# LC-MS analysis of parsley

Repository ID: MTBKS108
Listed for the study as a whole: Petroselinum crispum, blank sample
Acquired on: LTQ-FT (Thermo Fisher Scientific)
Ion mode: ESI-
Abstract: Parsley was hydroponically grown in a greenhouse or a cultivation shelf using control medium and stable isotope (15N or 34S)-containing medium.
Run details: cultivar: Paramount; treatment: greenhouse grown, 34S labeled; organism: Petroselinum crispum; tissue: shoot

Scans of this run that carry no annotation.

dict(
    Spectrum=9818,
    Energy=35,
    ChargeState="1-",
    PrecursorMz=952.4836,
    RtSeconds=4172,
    masses=[290.2900, 291.2851, 307.2224, 308.2589, 325.1460, 351.4241, 469.3585, 478.3358, 526.1422, 543.3033, 544.3353, 561.2377, 587.3189, 674.3497, 692.1993, 738.1083, 804.4357, 821.5185, 833.4313, 847.4755, 865.4186, 891.2906, 908.4687, 934.3895, 935.5377],
    heights=[3, 3, 3, 8, 48, 2, 3, 2, 2, 19, 7, 10, 5, 4, 4, 3, 3, 14, 4, 66, 100, 8, 27, 72, 2]
)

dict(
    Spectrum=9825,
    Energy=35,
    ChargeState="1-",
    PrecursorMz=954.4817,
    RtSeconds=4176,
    masses=[277.2255, 309.0147, 310.2501, 327.1880, 353.1232, 480.2856, 527.2336, 544.1664, 545.3567, 546.3805, 563.2053, 571.2265, 589.2090, 607.4651, 676.0770, 694.2589, 740.2773, 806.4830, 823.3389, 833.5703, 848.7506, 849.5195, 867.3337, 875.4771, 893.3658, 910.5375, 935.8281, 936.4996],
    heights=[2, 7, 6, 39, 4, 3, 2, 3, 17, 6, 15, 3, 6, 3, 4, 4, 4, 2, 13, 4, 5, 63, 100, 3, 6, 19, 9, 71]
)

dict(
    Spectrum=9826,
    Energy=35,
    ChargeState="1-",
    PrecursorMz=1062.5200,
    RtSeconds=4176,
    masses=[306.2848, 308.1600, 340.1226, 376.3349, 727.4454, 763.0581, 771.5333, 782.2118, 789.3727, 871.5601, 930.3325, 933.4674, 938.1697, 942.1478, 974.8271, 982.0231, 982.6980, 999.3383, 1000.4879, 1007.5104, 1008.4412, 1016.0444, 1026.4110, 1043.6897, 1044.4703, 1045.3087],
    heights=[5, 92, 3, 7, 10, 13, 2, 3, 3, 8, 2, 19, 5, 8, 3, 8, 3, 9, 51, 13, 10, 17, 27, 23, 100, 3]
)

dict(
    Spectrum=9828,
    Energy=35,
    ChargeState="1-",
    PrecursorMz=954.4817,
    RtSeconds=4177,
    masses=[292.1189, 309.2063, 310.1371, 311.1854, 327.2472, 328.2244, 453.1715, 528.3891, 545.2261, 546.4362, 563.2122, 589.1989, 590.2431, 676.4049, 694.3248, 695.5370, 741.1952, 807.3857, 823.2964, 824.5073, 849.3333, 850.4512, 867.7174, 868.4284, 894.4678, 911.4631, 936.4746, 937.4180],
    heights=[4, 7, 7, 5, 34, 17, 4, 3, 7, 14, 12, 7, 4, 3, 4, 7, 5, 7, 3, 12, 16, 83, 29, 88, 7, 32, 8, 100]
)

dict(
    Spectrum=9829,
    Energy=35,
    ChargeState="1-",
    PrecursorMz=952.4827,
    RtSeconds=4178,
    masses=[291.2873, 307.3060, 308.1343, 325.1679, 543.2520, 544.2394, 561.3334, 569.3008, 587.5155, 674.4427, 685.5274, 692.3271, 738.4557, 790.6841, 821.5483, 833.6276, 847.4146, 864.8932, 865.5047, 891.5909, 908.4251, 916.4291, 933.8387, 934.4527],
    heights=[5, 4, 5, 37, 19, 12, 8, 3, 2, 5, 3, 8, 5, 3, 9, 2, 55, 2, 100, 8, 31, 2, 6, 73]
)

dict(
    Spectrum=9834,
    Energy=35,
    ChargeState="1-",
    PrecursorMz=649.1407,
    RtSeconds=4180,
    masses=[397.2719, 415.2386, 589.3514, 595.3698, 605.2699, 631.2261],
    heights=[3, 3, 4, 6, 100, 2]
)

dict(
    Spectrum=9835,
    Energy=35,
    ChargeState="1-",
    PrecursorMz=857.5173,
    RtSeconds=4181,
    masses=[241.0503, 277.1459, 279.1565, 280.1746, 296.9881, 389.2752, 413.3610, 415.1821, 416.2576, 515.0840, 575.5288, 577.4366, 579.4868, 595.1695, 597.2437, 660.9746, 813.7817, 815.5844, 817.8754, 828.5954, 838.8133],
    heights=[5, 3, 47, 2, 8, 5, 5, 42, 2, 3, 3, 100, 11, 14, 3, 2, 2, 4, 4, 5, 3]
)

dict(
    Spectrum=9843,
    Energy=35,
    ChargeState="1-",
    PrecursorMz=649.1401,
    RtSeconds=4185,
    masses=[397.2068, 595.4207, 602.2316, 605.2827, 613.3110, 628.8684],
    heights=[4, 18, 4, 100, 5, 3]
)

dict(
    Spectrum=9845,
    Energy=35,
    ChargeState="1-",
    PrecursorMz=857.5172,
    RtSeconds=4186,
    masses=[243.0517, 279.2228, 285.0579, 297.0167, 329.2057, 413.3071, 415.1467, 416.4127, 433.0123, 485.4080, 527.4641, 563.3832, 575.0883, 577.3781, 578.5805, 579.4864, 595.2454, 732.9174, 792.2032, 813.1223, 815.2517, 838.6481],
    heights=[3, 77, 2, 9, 2, 6, 41, 2, 5, 2, 3, 2, 5, 100, 4, 5, 23, 4, 5, 4, 5, 2]
)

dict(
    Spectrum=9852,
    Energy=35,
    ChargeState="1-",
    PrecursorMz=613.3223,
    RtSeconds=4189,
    masses=[211.2134, 360.4056, 448.1160, 570.4522, 596.4268],
    heights=[3, 3, 2, 2, 100]
)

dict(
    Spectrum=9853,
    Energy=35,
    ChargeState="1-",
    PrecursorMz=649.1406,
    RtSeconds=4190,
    masses=[396.7778, 521.7609, 569.6215, 587.2485, 588.4943, 595.3542, 602.4492, 605.1920, 610.5302, 613.3415, 630.2364],
    heights=[2, 3, 3, 2, 4, 27, 5, 100, 2, 10, 2]
)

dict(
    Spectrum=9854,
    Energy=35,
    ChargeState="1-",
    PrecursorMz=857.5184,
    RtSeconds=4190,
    masses=[241.0731, 277.1797, 278.7229, 297.0495, 413.2673, 415.2722, 481.1930, 577.3653, 579.2747, 594.7918, 595.4888, 609.2719, 625.2944, 634.1371, 681.6287, 683.4982, 731.5354, 770.5130],
    heights=[11, 3, 8, 7, 6, 62, 2, 100, 4, 3, 7, 6, 2, 3, 3, 2, 4, 9]
)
